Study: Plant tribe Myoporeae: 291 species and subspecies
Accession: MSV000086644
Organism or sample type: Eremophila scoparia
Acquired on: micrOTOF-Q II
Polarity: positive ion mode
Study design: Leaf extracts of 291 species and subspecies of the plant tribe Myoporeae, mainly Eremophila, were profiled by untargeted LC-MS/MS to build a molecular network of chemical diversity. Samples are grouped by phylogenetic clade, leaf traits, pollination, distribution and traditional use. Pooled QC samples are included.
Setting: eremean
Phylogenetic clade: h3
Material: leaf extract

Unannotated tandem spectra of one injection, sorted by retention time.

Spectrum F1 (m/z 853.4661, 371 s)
strong (>30%): 569.335 285.170 251.165
medium (5-30%): 570.332 552.330 551.308 286.171 267.158 252.168 233.155
weak (<5%): 571.339 268.163 215.138 167.106

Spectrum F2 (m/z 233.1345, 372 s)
strong (>30%): 173.095 172.088 161.096 160.088 159.080 158.072 149.096 145.099 135.081
medium (5-30%): 186.107 177.090 174.099 155.085 145.064

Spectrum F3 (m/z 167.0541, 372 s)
strong (>30%): 81.033
medium (5-30%): 149.073 121.098 121.062 110.033 109.029 93.070 91.054 82.035 79.053 77.038
weak (<5%): 106.077

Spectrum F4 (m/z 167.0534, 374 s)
strong (>30%): 81.034
medium (5-30%): 122.100 121.066 107.078 105.072 93.070 91.058 83.047 79.052 77.040

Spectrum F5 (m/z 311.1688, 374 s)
strong (>30%): 233.154 215.142 187.149 175.110 173.132 173.096 149.094 121.102
medium (5-30%): 161.095 157.101 145.102 133.102 109.064 93.068

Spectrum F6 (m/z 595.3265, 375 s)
strong (>30%): 287.056 233.153 215.143
medium (5-30%): 311.185 293.173 288.059 275.163 251.163 234.158 216.146 205.159 175.112 173.100 129.057

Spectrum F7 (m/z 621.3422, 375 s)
strong (>30%): 233.153 215.142
medium (5-30%): 311.183 293.174 275.162 251.166 234.157 216.149 205.159 175.112
weak (<5%): 312.184 121.101

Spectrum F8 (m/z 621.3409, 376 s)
strong (>30%): 233.153 215.142
medium (5-30%): 311.184 293.173 275.163 234.157 216.146 175.111
weak (<5%): 312.184 294.178 251.161 205.156 173.097 121.100

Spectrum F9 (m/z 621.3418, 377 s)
strong (>30%): 233.153 215.142
medium (5-30%): 311.186 293.175 275.163 234.156 216.146 205.158 175.111
weak (<5%): 312.185 251.167 176.115 173.094 121.102

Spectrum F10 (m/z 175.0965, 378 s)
strong (>30%): 142.076
medium (5-30%): 160.088 159.077 145.061 143.085 141.068 131.085 129.071 119.087 115.054 106.072 105.070 91.055 89.040

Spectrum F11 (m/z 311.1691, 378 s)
strong (>30%): 233.153 215.142 187.146 175.111 173.127 173.097 145.101 121.101
medium (5-30%): 161.095 157.100 147.115 135.079 109.064 107.086

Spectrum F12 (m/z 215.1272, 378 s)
strong (>30%): 185.095 158.073 157.104 156.093 155.086 145.102 143.084 131.084 119.085 105.069 91.055 81.070 79.056
medium (5-30%): 109.063

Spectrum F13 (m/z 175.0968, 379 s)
strong (>30%): 142.078 141.070 105.068
medium (5-30%): 160.086 159.075 157.102 146.069 145.065 143.080 129.069 119.083 115.053 91.054 89.041

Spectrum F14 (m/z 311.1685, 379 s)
strong (>30%): 233.152 215.143 187.147 175.112 173.130 173.096 121.100
medium (5-30%): 157.101 149.095 145.102 135.080 133.101 109.065 107.085

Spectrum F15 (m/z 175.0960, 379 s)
strong (>30%): 142.077 141.070
medium (5-30%): 160.086 158.068 157.101 146.067 145.063 130.079 129.069 119.085 115.053 105.070 91.053 79.053

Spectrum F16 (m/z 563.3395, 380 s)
strong (>30%): 253.179 235.167 233.152 215.142
medium (5-30%): 311.182 293.182 275.161 254.183 236.171 234.160 217.157 216.146 189.161 175.111

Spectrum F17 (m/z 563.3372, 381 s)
strong (>30%): 253.180 235.168 233.155 215.142
medium (5-30%): 311.185 293.176 275.165 254.183 236.170 234.156 217.156 189.164 177.124 175.112

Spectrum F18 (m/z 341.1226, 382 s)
strong (>30%): 251.105 137.059
medium (5-30%): 291.099 279.104 276.066 263.110 252.106 247.077 231.081 219.078 199.076 175.075 161.059 122.038

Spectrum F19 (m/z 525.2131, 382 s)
strong (>30%): 311.152 167.103 149.095
medium (5-30%): 312.152 294.150 293.135 197.079 179.075 177.047 150.097 145.054 121.116 109.025 79.054

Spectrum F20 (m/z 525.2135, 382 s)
strong (>30%): 311.151 167.106 149.097
medium (5-30%): 294.147 293.131 179.072 168.106 150.097 147.045 145.044 127.037 121.119 111.047 93.071

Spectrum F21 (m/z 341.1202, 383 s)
strong (>30%): 137.060
medium (5-30%): 311.123 292.108 291.100 279.102 259.074 251.104 220.084 219.082 201.127 199.080 187.073 175.077 161.059

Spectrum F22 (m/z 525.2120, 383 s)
strong (>30%): 149.095
medium (5-30%): 312.152 311.154 293.143 179.068 167.107 150.102
weak (<5%): 294.140 215.091 197.084 180.067 177.061 168.107 127.039

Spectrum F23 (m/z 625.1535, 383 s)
strong (>30%): 317.065
medium (5-30%): 318.067 235.156 234.160 233.151 216.143 215.150 175.109 163.038 147.064 129.056 85.026
weak (<5%): 237.155 176.111

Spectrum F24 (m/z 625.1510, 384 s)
strong (>30%): 317.064
medium (5-30%): 318.065 234.161 233.157 215.162 163.037 147.059 129.054 85.026
weak (<5%): 312.176 293.179 235.170 216.150 71.054

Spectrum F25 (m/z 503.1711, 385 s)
strong (>30%): 323.130 311.132 279.105 175.076 137.060
medium (5-30%): 312.131 292.110 291.102 199.076 187.072 161.060 138.061 127.039 85.029

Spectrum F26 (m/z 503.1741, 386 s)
strong (>30%): 323.124 175.075 137.059
medium (5-30%): 324.127 311.126 291.105 279.103 199.075 161.060 145.051 138.062 127.042 97.027 85.027

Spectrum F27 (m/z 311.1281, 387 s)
strong (>30%): 233.154 215.143 187.147 175.110 173.095 149.095 145.099 121.102 107.086 93.068
medium (5-30%): 216.145 173.131 109.064 91.053

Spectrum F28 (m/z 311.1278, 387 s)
strong (>30%): 233.154 215.142 187.146 175.111 173.098 159.082 149.094 147.115 145.103 131.086 121.100 107.083 105.069 93.070

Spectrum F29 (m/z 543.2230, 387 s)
strong (>30%): 311.147 167.106 149.096
medium (5-30%): 341.124 329.161 312.150 294.137 293.139 197.079 179.076 168.113 150.099 93.070 81.069

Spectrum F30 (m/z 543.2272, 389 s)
strong (>30%): 311.150 167.107 149.095
medium (5-30%): 330.164 329.160 312.157 293.137 197.082 179.070 168.119 150.100 127.039 93.070 81.069

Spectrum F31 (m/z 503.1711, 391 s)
strong (>30%): 311.133 175.075 137.060
medium (5-30%): 323.124 312.133 291.103 279.102 235.170 199.074 187.074 163.075 161.060 127.038 85.028

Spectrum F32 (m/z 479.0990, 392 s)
strong (>30%): 317.066
medium (5-30%): 318.069 127.039 85.029
weak (<5%): 319.077 318.164 149.099 145.048 132.085 91.057 69.030

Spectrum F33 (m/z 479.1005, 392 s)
strong (>30%): 317.065
medium (5-30%): 318.069 85.029
weak (<5%): 319.091 145.046 127.039 99.042 97.031

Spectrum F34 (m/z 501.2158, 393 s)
strong (>30%): 323.128 311.126 235.169 217.159 175.074 137.059
medium (5-30%): 291.101 199.075 167.109 161.094 161.056 149.093 127.038 85.029

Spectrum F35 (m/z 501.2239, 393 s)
strong (>30%): 311.124 235.166 217.160 175.074 137.059
medium (5-30%): 323.127 291.102 236.169 149.097 145.048 135.080 133.103 127.039 85.027

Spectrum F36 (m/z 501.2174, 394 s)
strong (>30%): 311.131 235.170 217.158 175.075 149.097 137.060 135.080 85.028
medium (5-30%): 323.133 291.096 279.100 161.097 161.057 127.038

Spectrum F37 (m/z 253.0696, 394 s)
strong (>30%): 131.050
medium (5-30%): 173.132 135.117 133.104 132.054 121.063 109.069 107.086 105.068 105.039 97.065 95.086 93.069 69.068

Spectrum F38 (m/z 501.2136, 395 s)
strong (>30%): 323.130 311.142 236.170 235.170 217.158 175.072 161.093 149.095 137.060 135.082 133.100 85.028
medium (5-30%): 279.098 177.126

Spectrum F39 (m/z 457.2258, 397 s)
strong (>30%): 217.157 161.095 133.101 119.086
medium (5-30%): 235.172 218.160 177.131 175.155 175.107 147.081 145.049 135.082 127.035 121.063

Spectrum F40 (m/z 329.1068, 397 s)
strong (>30%): 215.147 175.113 167.070 149.059 121.065 93.069
medium (5-30%): 187.140 159.078 147.079 123.119 91.053 85.028 81.069 69.034

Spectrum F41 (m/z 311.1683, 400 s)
strong (>30%): 215.143 175.111 173.099 159.081 147.081 145.102 131.084
medium (5-30%): 233.152 187.147 187.113 157.100 119.087 107.086 91.054

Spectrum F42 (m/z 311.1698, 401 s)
strong (>30%): 215.144 187.145 187.110 175.112 173.094 159.079 147.114 147.080 145.100 131.086
medium (5-30%): 143.081 121.065 107.086 91.054

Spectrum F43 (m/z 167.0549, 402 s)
strong (>30%): 93.070 91.055 77.038
medium (5-30%): 121.062 107.075 105.044 103.054 95.048 94.073 81.035 79.053 78.044 67.053 65.040

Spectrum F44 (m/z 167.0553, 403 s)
strong (>30%): 93.070 91.055 77.038
medium (5-30%): 121.064 105.043 103.054 95.048 92.059 81.031 79.054 78.042
weak (<5%): 131.047 95.012 94.074

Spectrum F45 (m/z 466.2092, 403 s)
strong (>30%): 167.070
medium (5-30%): 168.074 149.060 121.066
weak (<5%): 169.073 150.077 93.069

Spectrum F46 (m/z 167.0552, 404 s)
strong (>30%): 93.070 91.054 77.039
medium (5-30%): 121.066 105.044 103.057 95.049 92.057 81.032 79.055 78.043
weak (<5%): 109.064 95.014 67.053

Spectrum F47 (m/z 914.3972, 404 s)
strong (>30%): 466.229 329.125 167.070
medium (5-30%): 467.230 330.126 168.072
weak (<5%): 468.306 468.248 464.222 449.207 347.938 331.120 251.133

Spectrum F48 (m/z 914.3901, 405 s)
strong (>30%): 329.121 167.070
medium (5-30%): 467.228 466.227 330.128 251.127 168.069
weak (<5%): 465.219 464.205 270.177 269.133 149.059

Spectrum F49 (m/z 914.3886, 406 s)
strong (>30%): 466.233 329.122 167.069
medium (5-30%): 467.245 330.133 251.124 168.069
weak (<5%): 464.204 449.199 331.124 211.083 149.057

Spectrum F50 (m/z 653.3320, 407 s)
strong (>30%): 309.172 249.147 232.144
medium (5-30%): 275.162 267.161 251.163 250.150 233.149 231.136 215.149 191.108 189.127 175.112 157.102

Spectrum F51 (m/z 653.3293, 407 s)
strong (>30%): 309.168 249.148 232.146
medium (5-30%): 275.164 267.159 250.148 233.151 215.143 191.109 189.125 175.110 173.096 157.114 149.096

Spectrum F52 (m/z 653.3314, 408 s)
strong (>30%): 309.168 249.149 232.146 191.106
medium (5-30%): 310.169 275.158 267.158 250.152 233.149 231.134 215.144 189.128 175.111 157.102

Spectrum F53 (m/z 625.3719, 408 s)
strong (>30%): 295.191 277.180 217.159 199.151
medium (5-30%): 296.194 278.185 235.169 218.165 200.154
weak (<5%): 313.218 297.187 236.180 233.154 159.113

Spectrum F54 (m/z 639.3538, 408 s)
strong (>30%): 295.188 277.177 235.167 217.159 199.146
medium (5-30%): 309.168 296.200 278.183 249.148 233.152 232.146 215.137 200.149 157.099

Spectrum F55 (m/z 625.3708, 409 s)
strong (>30%): 295.190 277.180 217.159 199.148
medium (5-30%): 297.187 296.192 278.187 236.168 235.170 218.163 200.150
weak (<5%): 259.170 233.151 159.120

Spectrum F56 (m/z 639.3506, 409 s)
strong (>30%): 295.189 277.180 249.147 217.158 199.148
medium (5-30%): 309.169 296.197 278.188 275.167 235.169 233.151 232.146 175.110 157.101

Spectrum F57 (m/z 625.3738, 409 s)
strong (>30%): 295.190 277.178 217.159
medium (5-30%): 296.192 278.182 236.171 235.168 218.163 199.150
weak (<5%): 175.114 173.128 157.106 145.102 143.089

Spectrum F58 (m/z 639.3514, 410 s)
strong (>30%): 295.188 277.179 249.150 235.170 217.157
medium (5-30%): 309.171 296.192 278.182 233.155 232.149 215.143 199.149 191.102 157.101

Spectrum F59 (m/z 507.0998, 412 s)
strong (>30%): 331.080
medium (5-30%): 450.192 332.090 329.149 311.143 205.100 177.046 167.097 149.096
weak (<5%): 326.122 191.062

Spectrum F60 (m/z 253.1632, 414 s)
strong (>30%): 161.096 135.081 133.100 119.086
medium (5-30%): 177.126 175.113 162.101 121.065 107.084 105.071 93.071 91.055 83.048 69.034

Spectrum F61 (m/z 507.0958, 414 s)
strong (>30%): 331.086 253.179 217.159
medium (5-30%): 332.086 254.184 235.177 218.164 177.131 161.095 149.101 135.084 133.104
weak (<5%): 507.102 199.142

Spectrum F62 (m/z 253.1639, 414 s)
strong (>30%): 161.096 135.081 133.101 119.084
medium (5-30%): 177.129 175.147 175.111 162.099 147.079 121.064 107.086 105.070 93.069 83.048

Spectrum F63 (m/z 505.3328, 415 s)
strong (>30%): 253.180 217.158
medium (5-30%): 331.080 254.185 235.171 218.163 177.127 161.097 135.082 133.101
weak (<5%): 162.098 119.083

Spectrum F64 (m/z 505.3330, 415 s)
strong (>30%): 253.180 217.158
medium (5-30%): 254.183 235.167 218.161 177.128 161.096 135.081 133.101
weak (<5%): 331.081 119.085

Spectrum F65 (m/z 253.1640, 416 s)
strong (>30%): 161.096 135.080 133.101 119.086
medium (5-30%): 177.128 175.146 175.112 162.100 157.101 147.081 121.065 107.085 93.070 83.049

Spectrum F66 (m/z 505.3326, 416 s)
strong (>30%): 253.179 217.159
medium (5-30%): 254.183 235.170 218.163 177.127 161.096 135.081 133.101
weak (<5%): 119.086

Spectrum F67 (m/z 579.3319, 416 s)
strong (>30%): 253.180 217.160
medium (5-30%): 309.167 254.183 235.167 233.154 218.161 215.143 177.126 175.112 161.096
weak (<5%): 311.182 135.081 133.100

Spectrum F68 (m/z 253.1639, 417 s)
strong (>30%): 161.096 135.080 133.101 119.086
medium (5-30%): 177.128 175.146 175.111 162.099 147.080 121.065 107.086 105.070 93.070 83.049

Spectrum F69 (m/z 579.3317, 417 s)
strong (>30%): 253.179 217.158
medium (5-30%): 309.170 254.183 235.169 233.151 218.163 215.145 177.127 175.112 161.097 135.079
weak (<5%): 216.150 133.101

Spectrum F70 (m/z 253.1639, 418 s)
strong (>30%): 161.096 135.080 133.101 119.086
medium (5-30%): 177.127 175.146 175.111 162.100 147.080 121.065 107.086 105.070 93.070 83.049

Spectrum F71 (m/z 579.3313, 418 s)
strong (>30%): 253.179 217.159
medium (5-30%): 309.171 254.184 235.168 218.158 215.143 177.127 175.111 161.096
weak (<5%): 249.147 233.156 135.081 133.100

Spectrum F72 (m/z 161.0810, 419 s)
strong (>30%): 146.072 145.064 131.052 121.065 105.070 91.054
medium (5-30%): 133.101 128.062 117.073 115.053 106.073 103.053 93.071 77.038

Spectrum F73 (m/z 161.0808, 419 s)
strong (>30%): 146.073 145.064 131.049 121.065 105.070 91.053
medium (5-30%): 133.101 132.057 129.067 128.062 117.070 115.053 93.070 77.039

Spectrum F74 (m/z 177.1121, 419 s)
strong (>30%): 142.075 129.069 121.065 117.070 105.070 93.070 91.054 89.038 79.052 69.032
medium (5-30%): 159.118 135.086 119.084 81.069

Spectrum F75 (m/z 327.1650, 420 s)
strong (>30%): 233.155 216.151 215.142 175.112 159.081
medium (5-30%): 199.143 197.132 189.127 187.151 173.097 157.098 149.095 147.077 109.064

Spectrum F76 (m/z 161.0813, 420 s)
strong (>30%): 146.073 145.065 131.049 121.064 105.070 91.054
medium (5-30%): 133.102 132.054 128.061 117.070 115.055 103.056 93.069 77.037

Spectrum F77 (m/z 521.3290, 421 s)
strong (>30%): 269.176 253.178 217.160
medium (5-30%): 270.179 254.187 251.155 235.165 218.168 210.153 209.157 191.140 177.123 149.097 123.114

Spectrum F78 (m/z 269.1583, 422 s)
strong (>30%): 191.141
medium (5-30%): 218.163 209.158 192.154 191.093 151.109 149.128 147.078 133.098 125.095 121.101 109.061 107.085 81.069

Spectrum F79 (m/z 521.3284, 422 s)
strong (>30%): 269.176 253.179 217.161 209.155
medium (5-30%): 311.150 270.178 254.183 235.173 218.162 210.154 177.128 161.095 149.094 135.084

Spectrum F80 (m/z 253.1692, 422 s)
strong (>30%): 161.096 135.080 133.101 119.086
medium (5-30%): 177.128 175.147 175.111 162.100 147.079 121.065 107.085 105.069 93.070 83.048

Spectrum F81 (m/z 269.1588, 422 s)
strong (>30%): 191.142
medium (5-30%): 218.168 209.153 203.142 192.144 176.121 161.100 147.086 133.095 121.101 107.085 85.027 81.071 69.070

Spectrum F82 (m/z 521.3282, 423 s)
strong (>30%): 269.176 253.180 217.159 209.153
medium (5-30%): 270.180 254.182 235.168 218.162 191.143 177.129 163.040 161.094 149.099 133.100

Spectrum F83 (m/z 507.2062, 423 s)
strong (>30%): 253.180 217.160
medium (5-30%): 331.079 254.183 235.168 218.161 179.071 177.128 167.106 161.096 149.097 147.044 135.081 133.102

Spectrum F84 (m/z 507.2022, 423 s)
strong (>30%): 253.180 217.158 149.096
medium (5-30%): 331.083 254.182 235.168 218.163 179.070 177.126 167.107 161.096 147.043 133.101 81.070

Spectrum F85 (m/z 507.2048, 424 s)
strong (>30%): 253.181 217.159 179.070 149.096
medium (5-30%): 331.077 293.138 254.186 235.167 218.163 177.131 167.107 161.097 147.044 81.069

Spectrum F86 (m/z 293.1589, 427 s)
strong (>30%): 215.143 205.159 173.132 159.113 149.096 145.099 131.085 119.086 105.071
medium (5-30%): 173.098 161.096 121.066 93.067 91.053

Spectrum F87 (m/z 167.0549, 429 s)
strong (>30%): 93.070 91.055 77.039
medium (5-30%): 121.064 105.044 103.055 95.050 95.010 92.059 81.031 79.054 78.062 78.044 65.039

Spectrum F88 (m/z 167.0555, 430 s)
strong (>30%): 93.069 91.054 77.039
medium (5-30%): 121.063 105.046 103.054 95.048 81.033 79.053 78.047 65.038 53.036
weak (<5%): 149.060 92.060

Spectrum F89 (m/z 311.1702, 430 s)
strong (>30%): 233.154 215.144 205.160 149.096
medium (5-30%): 209.152 206.163 191.142 187.149 173.131 161.095 147.081 145.102 133.100 131.086

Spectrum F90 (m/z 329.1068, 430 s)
strong (>30%): 167.071 149.060 121.065 93.070
medium (5-30%): 168.075 127.039 122.068 97.027 95.086 91.054 85.028 69.034
weak (<5%): 150.067 81.032

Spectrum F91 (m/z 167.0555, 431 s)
strong (>30%): 93.071 91.054 77.039
medium (5-30%): 121.065 105.042 103.055 95.049 92.058 81.033 79.053 78.044
weak (<5%): 94.078 67.054 65.039
